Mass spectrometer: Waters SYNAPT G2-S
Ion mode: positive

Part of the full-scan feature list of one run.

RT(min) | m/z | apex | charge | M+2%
2.94 | 822.662 | 3.9e2 | - | -
2.95 | 473.344 | 6.5e2 | - | -
2.95 | 171.143 | 6.4e2 | - | -
2.95 | 100.997 | 7.8e2 | - | -
2.95 | 194.958 | 7.6e2 | - | -
2.95 | 136.001 | 7.5e2 | - | -
2.95 | 120.001 | 5.7e2 | - | -
2.95 | 117.989 | 4.1e2 | - | -
2.95 | 780.611 | 3.9e2 | - | -
2.97 | 192.056 | 5.1e2 | - | -
2.98 | 293.019 | 7.2e2 | - | -
2.98 | 324.161 | 6.7e2 | - | -
2.98 | 138.938 | 5.0e2 | - | -
2.98 | 796.635 | 4.3e2 | - | -
2.98 | 198.952 | 4.3e2 | - | -
2.98 | 118.986 | 4.2e2 | - | -
2.98 | 824.662 | 4.0e2 | - | -
2.98 | 117.992 | 3.9e2 | - | -
3.01 | 285.304 | 4.0e2 | - | -
3.04 | 456.136 | 6.2e2 | - | -
3.05 | 456.139 | 7.2e2 | - | -
3.05 | 448.256 | 4.6e2 | - | -
3.08 | 461.095 | 5.4e2 | - | -
3.08 | 322.141 | 4.6e2 | - | -
3.10 | 668.183 | 5.0e2 | - | -
3.10 | 244.095 | 5.7e2 | - | -
3.10 | 655.165 | 6.9e2 | - | -
3.11 | 430.245 | 5.7e2 | - | -
3.11 | 920.209 | 3.8e2 | - | -
3.12 | 466.257 | 4.5e2 | 1 | -
3.14 | 691.510 | 4.0e2 | - | -
3.15 | 333.300 | 4.1e2 | - | -
3.15 | 251.052 | 6.1e2 | - | -
3.15 | 350.071 | 4.9e2 | - | -
3.15 | 656.165 | 4.6e2 | - | -
3.16 | 659.124 | 7.9e2 | - | -
3.16 | 425.101 | 4.0e2 | - | -
3.17 | 461.093 | 4.5e2 | - | -
3.17 | 919.206 | 4.1e2 | - | -
3.17 | 655.164 | 6.9e2 | - | -
